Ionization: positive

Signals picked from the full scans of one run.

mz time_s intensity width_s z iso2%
920.644 198 2.0e4 3 - -
920.844 198 1.8e4 2 - -
920.445 198 1.5e4 2 1 -
921.044 198 1.2e4 2 - -
920.247 198 6.4e3 3 - -
467.760 198 5.6e3 3 - -
456.771 198 5.2e3 2 - -
928.240 198 4.9e3 2 - -
677.327 198 4.8e3 2 - -
928.439 198 4.1e3 2 - -
257.979 198 4.0e3 3 - -
273.955 198 4.7e3 4 - -
315.077 198 4.0e3 2 - -
406.654 198 1.6e4 2 2 -
736.382 198 8.9e3 3 2 -
642.514 198 8.0e3 2 - -
642.720 198 5.5e3 3 - -
642.115 198 5.4e3 2 1 -
774.350 198 4.8e3 2 - -
635.824 198 4.8e3 2 2 -
425.627 198 4.5e3 2 - -
802.397 198 4.1e3 2 2 -
564.293 198 4.1e3 2 - -
642.310 199 7.8e3 3 - -
802.640 199 6.3e3 2 2 -
660.293 199 5.7e3 2 - -
414.887 199 5.4e3 3 3 -
602.851 199 2.3e4 2 2 -
606.368 199 9.8e3 3 2 -
608.845 199 9.2e3 2 - -
660.058 199 7.9e3 2 2 -
597.314 199 5.1e3 2 - -
613.847 199 4.9e3 2 - -
445.288 199 4.6e3 2 2 -
597.566 199 5.9e3 2 2 -
597.857 199 4.6e3 3 2 -
840.839 200 2.1e4 2 2 -
857.471 200 2.0e4 4 - -
987.477 200 2.0e4 2 2 -
714.648 200 1.9e4 3 - -
859.811 200 1.7e4 2 2 -
185.114 200 9.6e3 3 - -
757.711 200 9.4e3 2 3 -
987.225 200 9.4e3 2 - -
714.983 200 8.9e3 3 - -
952.864 200 8.4e3 4 - -
591.644 200 8.3e3 2 3 -
851.828 200 6.8e3 2 2 -
586.195 200 5.9e3 2 3 -
797.766 200 5.7e3 2 - -
611.327 200 4.3e3 3 2 -
900.454 200 4.2e3 3 - -
987.724 200 1.9e4 3 2 -
857.574 200 1.7e4 4 - -
609.309 200 1.5e4 2 3 -
952.637 200 1.3e4 4 - -
672.299 200 1.1e4 2 2 -
487.301 200 9.8e3 2 2 -
659.828 200 8.6e3 4 - -
952.968 200 5.9e3 4 - -
797.975 200 5.9e3 3 - -
461.185 200 5.6e3 2 - -
489.772 200 4.8e3 3 2 -
900.708 200 4.5e3 2 - -
714.814 200 1.5e4 2 - -
952.523 200 1.2e4 4 - -
779.976 200 5.5e3 2 - -
952.751 201 1.0e4 3 - -
474.668 201 7.4e3 2 2 -
772.700 201 4.4e3 3 - -
926.836 201 4.3e3 2 - -
705.229 201 4.3e3 4 - -
240.150 201 2.0e4 2 1 -
628.381 201 1.5e4 3 2 -
529.333 201 1.4e4 2 1 -
630.857 201 1.2e4 3 2 -
279.092 201 8.5e3 8 - -
857.776 201 8.1e3 4 - -
772.534 201 5.3e3 2 - -
467.302 201 4.9e3 2 - -
619.870 201 4.9e3 3 2 -
284.147 201 4.5e3 2 - -
370.507 201 1.1e4 2 3 -
633.334 201 5.4e3 3 1 -
678.850 201 1.6e4 2 2 -
555.258 201 7.3e3 2 2 -
126.993 201 4.8e3 8 - -
465.554 201 4.3e3 2 - -
509.312 202 7.6e3 2 2 -
527.956 202 6.1e3 2 2 -
703.272 202 5.9e3 2 3 -
690.616 202 5.8e3 2 3 -
527.708 202 5.5e3 2 2 -
511.792 202 4.3e3 2 2 -
650.396 202 2.1e4 3 2 -
942.393 202 1.8e4 2 2 -
652.871 202 1.7e4 3 2 -
641.250 202 1.1e4 2 3 -
655.348 202 8.1e3 2 - -
481.190 202 5.5e3 1 - -
